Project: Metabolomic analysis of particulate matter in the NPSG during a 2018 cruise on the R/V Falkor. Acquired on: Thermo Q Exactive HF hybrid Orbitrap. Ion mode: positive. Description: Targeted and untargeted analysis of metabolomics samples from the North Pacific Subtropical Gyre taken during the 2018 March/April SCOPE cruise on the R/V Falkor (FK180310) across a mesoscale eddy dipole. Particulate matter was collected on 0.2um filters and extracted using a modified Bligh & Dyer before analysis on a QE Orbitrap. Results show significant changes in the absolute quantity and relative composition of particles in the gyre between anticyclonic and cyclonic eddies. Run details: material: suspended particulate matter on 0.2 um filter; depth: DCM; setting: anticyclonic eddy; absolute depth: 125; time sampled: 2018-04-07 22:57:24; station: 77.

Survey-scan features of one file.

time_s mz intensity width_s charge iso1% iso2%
1061 292.139 3.4e4 26 - - -
1061 239.964 2.9e4 45 - - -
1061 296.259 2.4e4 9 - - -
1062 216.086 7.5e4 276 - - -
1062 199.181 3.8e4 247 - - -
1062 93.022 3.5e4 92 - - -
1062 91.543 2.7e4 7 - - -
1062 214.144 2.7e4 20 - - -
1062 418.244 2.5e4 8 - - -
1063 107.050 3.0e4 12 - - -
1064 114.055 2.8e4 20 - - -
1064 207.138 2.6e4 13 - - -
1065 83.086 3.5e4 78 - - -
1065 167.154 3.1e4 32 - - -
1065 325.201 2.8e4 12 - - -
1067 160.013 5.0e4 233 - - -
1067 196.974 2.9e4 14 - - -
1067 244.024 2.9e4 5 - - -
1067 408.259 2.5e4 8 - - -
1067 125.986 2.5e4 6 - - -
1067 147.081 2.5e4 7 - - -
1067 335.189 2.7e4 18 - - -
1069 105.066 2.7e4 24 - - -
1069 139.087 2.7e4 4 - - -
1069 138.066 2.6e4 22 - - -
1070 110.105 2.7e4 13 - - -
1070 128.107 2.6e4 8 - - -
1072 294.155 3.1e4 57 - - -
1072 178.123 2.8e4 73 - - -
1072 176.026 2.8e4 8 - - -
1072 142.086 2.5e4 5 - - -
1072 251.164 2.4e4 10 - - -
1072 390.249 2.4e4 5 - - -
1073 260.912 2.5e4 25 - - -
1074 232.984 3.6e4 82 - - -
1074 191.107 3.1e4 36 - - -
1074 88.051 3.1e4 26 - - -
1074 157.122 2.7e4 36 - - -
1075 91.030 3.2e4 35 - - -
1075 210.113 3.0e4 9 - - -
1075 128.082 2.9e4 21 - - -
1075 327.180 2.7e4 16 - - -
1075 408.259 2.4e4 10 - - -
1077 126.103 6.2e4 14 - - -
1077 336.326 4.0e4 17 - - -
1077 73.077 3.7e4 10 - - -
1077 131.082 3.3e4 12 - - -
1077 103.051 3.2e4 13 - - -
1077 122.105 2.4e4 21 - - -
1079 221.023 6.4e4 289 - - -
1079 132.966 5.7e4 118 - - -
1079 142.002 4.0e4 110 - - -
1079 251.128 3.2e4 113 - - -
1079 202.108 3.2e4 59 - - -
1079 224.128 3.1e4 74 - - -
1080 158.015 1.6e5 253 - - -
1080 241.019 7.4e4 228 - - -
1080 278.212 3.0e4 29 - - -
1080 84.045 2.9e4 29 - - -
1080 390.212 2.8e4 31 - - -
1081 141.001 6.0e4 252 - - -
1081 159.016 4.6e4 251 - - -
1081 436.254 3.2e4 50 - - -
1081 203.092 3.1e4 54 - - -
1081 91.543 2.8e4 11 - - -
1081 239.985 9.0e4 225 - - -
1081 156.983 3.3e4 124 - - -
1081 207.102 3.2e4 6 - - -
1081 264.181 2.9e4 8 - - -
1081 272.149 2.5e4 21 - - -
1081 137.133 2.5e4 33 - - -
1081 337.205 2.4e4 7 - - -
1082 130.933 4.1e4 179 - - -
1082 89.108 3.0e4 27 - - -
1082 165.064 2.9e4 16 - - -
1082 71.050 2.8e4 32 - - -
1082 100.040 2.6e4 21 - - -
1083 141.006 2.9e4 68 - - -
1084 117.103 2.9e4 16 - - -
1085 237.987 1.8e5 255 - - -
1085 253.180 2.8e4 15 - - -
1086 154.123 2.5e4 22 - - -
1087 112.087 2.7e4 26 - - -
1089 176.026 3.3e4 33 - - -
1089 108.081 3.1e4 21 - - -
1089 335.190 2.9e4 9 - - -
1089 119.036 2.6e4 20 - - -
1090 253.965 7.1e4 216 - - -
1090 242.139 3.1e4 8 - - -
1090 102.128 2.7e4 70 - - -
1090 221.117 2.5e4 7 - - -
1090 145.934 2.5e4 19 - - -
1091 160.097 3.6e4 48 - - -
1091 315.180 3.1e4 90 - - -
1091 114.055 3.1e4 42 - - -
1091 390.249 2.7e4 15 - - -
1091 360.202 2.7e4 14 - - -
1091 210.113 2.6e4 14 - - -
1091 152.128 2.6e4 19 - - -
1091 88.051 2.4e4 10 - - -
1093 228.131 3.4e4 39 - - -
1093 216.123 3.4e4 44 - - -
1093 191.107 3.1e4 17 - - -
1093 366.212 2.9e4 10 - - -
1093 360.238 2.7e4 8 - - -
1093 165.114 2.7e4 7 - - -
1093 410.239 2.7e4 10 - - -
1094 214.144 2.5e4 18 - - -
1095 408.259 2.6e4 13 - - -
1097 284.295 2.8e4 14 - - -
1098 240.998 4.1e4 148 - - -
1098 209.154 3.3e4 74 - - -
1099 196.097 2.8e4 28 - - -
1100 71.050 2.5e4 21 - - -
1101 175.112 3.1e4 42 - - -
1101 264.181 2.8e4 34 - - -
1101 304.212 2.7e4 10 - - -
1101 396.970 2.4e4 16 - - -
1103 118.035 1.9e5 315 - - -
1103 408.223 4.0e4 73 - - -
1103 292.139 3.2e4 56 - - -
1103 83.038 2.8e4 21 - - -
1103 390.212 2.6e4 7 - - -
1104 154.948 6.4e4 166 - - -
1104 253.180 2.7e4 40 - - -
1104 188.092 2.6e4 12 - - -
1104 325.202 2.4e4 14 - - -
1105 186.076 2.4e4 6 - - -
1107 84.045 2.9e4 12 - - -
1107 161.133 2.6e4 10 - - -
1108 338.217 2.9e4 58 - - -
1108 227.212 2.7e4 48 - - -
1109 228.232 2.9e4 44 - - -
1113 99.532 4.7e4 182 - - -
1114 191.107 2.9e4 9 - - -
1115 223.987 6.3e4 258 - - -
1115 154.123 2.6e4 51 - - -
1115 287.149 2.5e4 27 - - -
1115 83.018 2.4e4 8 - - -
1116 220.154 2.9e4 16 - - -
1116 142.086 2.7e4 17 - - -
1116 88.040 2.5e4 13 - - -
1116 157.122 2.4e4 34 - - -
1117 140.997 5.4e4 187 - - -
1117 83.536 3.6e4 62 - - -
1117 290.269 3.3e4 82 - - -
1117 110.105 2.7e4 17 - - -
1117 207.138 2.6e4 19 - - -
1118 309.041 1.4e5 78 - - -
1118 114.956 5.5e4 108 - - -
1119 198.149 3.3e4 44 - - -
1119 126.092 2.4e4 8 - - -
1120 94.547 1.1e5 20 - - -
1120 158.027 1.1e5 287 - - -
1120 142.123 3.3e4 248 - - -
1120 308.207 3.1e4 54 - - -
1120 131.082 2.9e4 52 - - -
1120 102.067 2.6e4 12 - - -
1121 101.026 1.8e5 388 - - -
1121 198.008 5.8e4 136 - - -
1121 212.938 5.7e4 137 - - -
1121 237.954 4.2e4 134 - - -
1121 120.033 3.8e4 173 - - -
1121 91.543 3.4e4 6 - - -
1121 236.149 3.1e4 36 - - -
1121 119.036 3.0e4 35 - - -
1121 297.170 2.9e4 41 - - -
1121 360.202 2.7e4 13 - - -
1121 303.926 2.4e4 7 - - -
1122 179.997 4.5e4 253 - - -
1123 232.984 2.7e4 9 - - -
1123 374.217 2.4e4 6 - - -
1125 202.108 3.1e4 38 - - -
1125 72.045 2.5e4 12 - - -
1125 94.546 1.1e5 17 - - -
1125 411.989 3.7e4 77 - - -
1125 366.212 2.9e4 32 - - -
1125 126.103 2.5e4 6 - - -
1125 210.113 2.5e4 6 - - -
1127 142.002 2.7e4 6 - - -
1127 284.988 2.6e4 17 - - -
1127 91.030 2.5e4 39 - - -
1127 139.087 2.5e4 6 - - -
1127 277.199 3.1e4 126 - - -
1127 137.133 2.8e4 20 - - -
1127 224.128 2.6e4 10 - - -
1127 242.139 2.5e4 30 - - -
1128 98.097 3.0e4 33 - - -
1129 195.975 1.0e5 250 - - -
1129 285.030 2.5e4 12 - - -
1130 182.024 7.7e4 337 - - -
1130 171.959 4.1e4 212 - - -
1130 264.181 2.5e4 8 - - -
1132 101.028 2.5e4 5 - - -
1133 192.062 2.7e4 6 - - -
1133 105.066 2.6e4 10 - - -
1134 96.089 2.7e4 16 - - -
1135 187.144 2.8e4 32 - - -
1136 72.045 2.6e4 7 - - -
1138 104.908 4.2e4 222 - - -
1138 191.107 2.6e4 9 - - -
1138 203.092 2.6e4 8 - - -
1138 296.259 2.6e4 9 - - -
1138 259.118 2.5e4 11 - - -
1139 297.170 2.9e4 17 - - -
1139 96.056 2.9e4 7 - - -
1139 287.149 2.4e4 21 - - -
1140 367.094 1.9e5 64 - - -
1140 239.964 4.0e4 108 - - -
1140 394.244 3.9e4 46 - - -
1140 126.103 3.4e4 6 - - -
1140 214.971 3.3e4 29 - - -
1140 311.185 3.1e4 49 - - -
1140 341.104 3.0e4 79 - - -
1140 420.259 3.0e4 32 - - -
1140 316.212 2.9e4 26 - - -
1140 236.149 2.6e4 7 - - -
1140 295.190 2.6e4 7 - - -
1140 374.217 2.5e4 6 - - -
1141 165.064 2.9e4 19 - - -
1141 241.155 2.7e4 22 - - -
1141 101.028 2.6e4 47 - - -
1141 143.011 4.7e4 379 - - -
1141 160.097 2.6e4 54 - - -
1142 165.114 2.9e4 14 - - -
1142 114.055 2.8e4 10 - - -
1142 153.074 2.8e4 29 - - -
1143 345.916 3.4e4 127 - - -
1143 210.113 2.7e4 12 - - -
1146 83.536 2.8e4 41 - - -
1147 182.077 2.8e4 6 - - -
1147 72.045 2.7e4 20 - - -
1149 236.149 2.5e4 10 - - -
1150 191.107 2.5e4 7 - - -
1150 125.020 2.4e4 19 - - -
1151 228.232 3.2e4 17 - - -
1151 366.212 2.8e4 12 - - -
1151 198.149 2.7e4 41 - - -
1151 178.123 2.5e4 14 - - -
1152 178.986 3.3e4 28 - - -
1152 382.244 3.0e4 33 - - -
1152 210.113 2.6e4 9 - - -
1153 303.959 5.2e4 116 - - -
1153 88.051 2.4e4 17 - - -
1154 219.989 1.2e5 114 - - -
1154 236.953 9.7e4 217 - - -
1154 334.222 2.9e4 21 - - -
1154 316.176 2.6e4 24 - - -
1154 202.108 2.6e4 11 - - -
1154 131.082 2.4e4 18 - - -
1155 314.002 2.9e4 7 - - -
1155 374.218 2.4e4 6 - - -
1155 238.951 4.1e4 131 - - -
1155 261.133 2.7e4 52 - - -
1155 207.018 2.6e4 13 - - -
1157 325.202 2.7e4 8 - - -
1158 221.987 3.8e4 78 - - -
1158 328.904 3.7e4 62 - - -
1158 193.002 3.2e4 25 - - -
1159 222.953 7.0e4 116 - - -
1159 139.988 5.0e4 34 - - -
1159 165.064 3.2e4 41 - - -
1159 105.066 2.7e4 33 - - -
1159 182.078 2.5e4 10 - - -
1160 143.040 2.4e4 25 - - -
1161 302.925 7.6e4 80 - - -
1161 138.066 2.5e4 59 - - -
1162 178.963 5.9e4 80 - - -
1162 142.086 2.5e4 7 - - -
1164 101.985 5.4e4 391 - - -
1164 350.181 2.6e4 36 - - -
1164 156.991 2.6e4 21 - - -
1165 137.133 2.6e4 8 - - -
1165 184.105 2.4e4 18 - - -
1166 157.029 8.2e4 88 - - -
1166 240.998 3.0e4 16 - - -
1166 160.097 2.9e4 12 - - -
1166 315.180 2.9e4 10 - - -
1166 225.149 2.8e4 37 - - -
1166 228.232 2.5e4 22 - - -
1167 196.974 4.1e4 132 - - -
1167 112.087 3.0e4 36 - - -
1167 297.170 2.8e4 7 - - -
1167 192.138 2.6e4 10 - - -
1167 287.149 2.5e4 7 - - -
1168 220.920 1.1e5 115 - - -
1168 128.019 3.6e4 143 - - -
1168 119.036 2.7e4 15 - - -
1169 145.934 2.9e4 112 - - -
1169 241.155 2.7e4 39 - - -
1169 91.030 2.6e4 18 - - -
1169 220.990 3.3e4 92 - - -
1169 360.202 2.4e4 5 - - -
1170 152.036 3.5e4 122 - - -
1172 161.999 2.7e4 16 - - -
1172 102.128 2.7e4 55 - - -
1178 239.164 2.9e4 26 - - -
1179 112.087 2.9e4 10 - - -
1179 252.916 2.6e4 9 - - -
1180 149.133 2.8e4 22 - - -
1181 246.932 5.0e4 71 - - -
1181 304.922 3.5e4 81 - - -
1181 125.020 2.8e4 48 - - -
1181 364.197 2.5e4 6 - - -
1181 297.170 2.4e4 7 - - -
1182 285.132 2.7e4 29 - - -
1182 334.222 2.5e4 43 - - -
1184 368.897 6.4e4 69 - - -
1184 369.898 3.0e4 34 - - -
1184 244.191 2.6e4 47 - - -
1184 376.878 2.6e4 8 - - -
1184 285.030 2.5e4 9 - - -
1185 117.091 2.6e4 22 - - -
1185 72.045 2.6e4 50 - - -
1187 192.062 3.1e4 67 - - -
1187 302.160 2.6e4 32 - - -
1187 229.107 2.5e4 32 - - -
1188 180.045 1.6e5 404 - - -
1188 261.946 5.7e4 79 - - -
1188 167.013 5.7e4 104 - - -
1188 153.033 3.9e4 276 - - -
1188 182.078 3.5e4 26 - - -
1188 303.926 3.4e4 73 - - -
1188 153.074 2.9e4 43 - - -
1188 160.097 2.5e4 28 - - -
1188 311.185 2.4e4 36 - - -
1189 316.212 2.5e4 31 - - -
1189 184.105 2.5e4 27 - - -
1190 245.935 4.3e4 70 - - -
1190 84.045 2.7e4 35 - - -
1190 231.123 2.6e4 22 - - -
1190 117.103 2.5e4 35 - - -
1191 218.955 7.9e4 65 - - -
1191 157.122 2.6e4 7 - - -
1191 394.244 2.4e4 7 - - -
1191 289.958 2.4e4 7 - - -
1192 286.924 5.1e4 61 - - -
1192 112.087 2.8e4 30 - - -
1192 310.906 2.6e4 45 - - -
1193 98.995 4.6e4 371 - - -
1193 114.055 2.8e4 52 - - -
1194 114.956 2.6e4 21 - - -
1195 299.149 2.6e4 16 - - -
1195 279.159 2.6e4 20 - - -
1196 185.154 3.1e4 32 - - -
1196 98.097 2.8e4 25 - - -
1196 382.244 2.5e4 7 - - -
1197 364.197 2.5e4 9 - - -
1199 326.884 5.2e4 54 - - -
1200 147.117 2.7e4 7 - - -
1200 154.123 2.4e4 6 - - -
1201 450.846 3.0e4 31 - - -
1201 138.028 2.7e4 23 - - -
1202 83.038 2.8e4 26 - - -
1203 116.002 1.9e5 322 - - -
1203 182.078 3.0e4 12 - - -
1203 366.876 2.8e4 23 - - -
1204 260.912 1.1e5 71 - - -
1204 288.924 3.7e4 68 - - -
1204 239.164 2.5e4 9 - - -
1205 244.935 1.6e5 79 - - -
1205 285.928 4.5e4 60 - - -
1205 434.869 3.3e4 47 - - -
1205 370.895 2.9e4 52 - - -
1205 85.051 2.6e4 10 - - -
1205 306.155 2.5e4 18 - - -
1205 292.139 2.5e4 16 - - -
1206 290.269 3.0e4 19 - - -
1206 157.122 2.5e4 18 - - -
1206 143.040 2.5e4 16 - - -
1208 138.066 2.7e4 20 - - -
1208 210.113 2.5e4 7 - - -
1209 125.986 4.0e4 137 - - -
1209 119.036 2.7e4 42 - - -
1210 209.154 2.8e4 11 - - -
1211 165.127 2.9e4 55 - - -
1212 284.927 1.8e5 65 - - -
1212 300.905 4.9e4 57 - - -
1212 392.855 4.5e4 39 - - -
1213 350.899 1.0e5 52 1 28 29
1213 416.871 9.7e4 35 1 29 26
1213 269.175 2.5e4 26 - - -
1213 228.123 2.4e4 6 - - -
1213 299.148 2.8e4 9 - - -
1213 494.822 2.7e4 9 - - -
1213 376.878 2.6e4 26 - - -
1215 482.842 4.2e4 33 - - -
1215 548.815 4.2e4 14 - - -
1215 458.827 3.1e4 28 - - -
1215 356.279 2.4e4 12 - - -
1216 614.786 3.4e4 8 - - -
1216 302.196 2.9e4 5 - - -
1216 474.826 2.9e4 7 - - -
1216 177.091 2.6e4 26 - - -
1216 225.148 2.5e4 13 - - -
1218 654.779 4.0e4 7 - - -
1218 497.830 3.6e4 5 - - -
1219 572.805 3.6e4 6 - - -
1220 94.547 9.4e4 10 - - -
1220 78.956 8.0e4 23 - - -
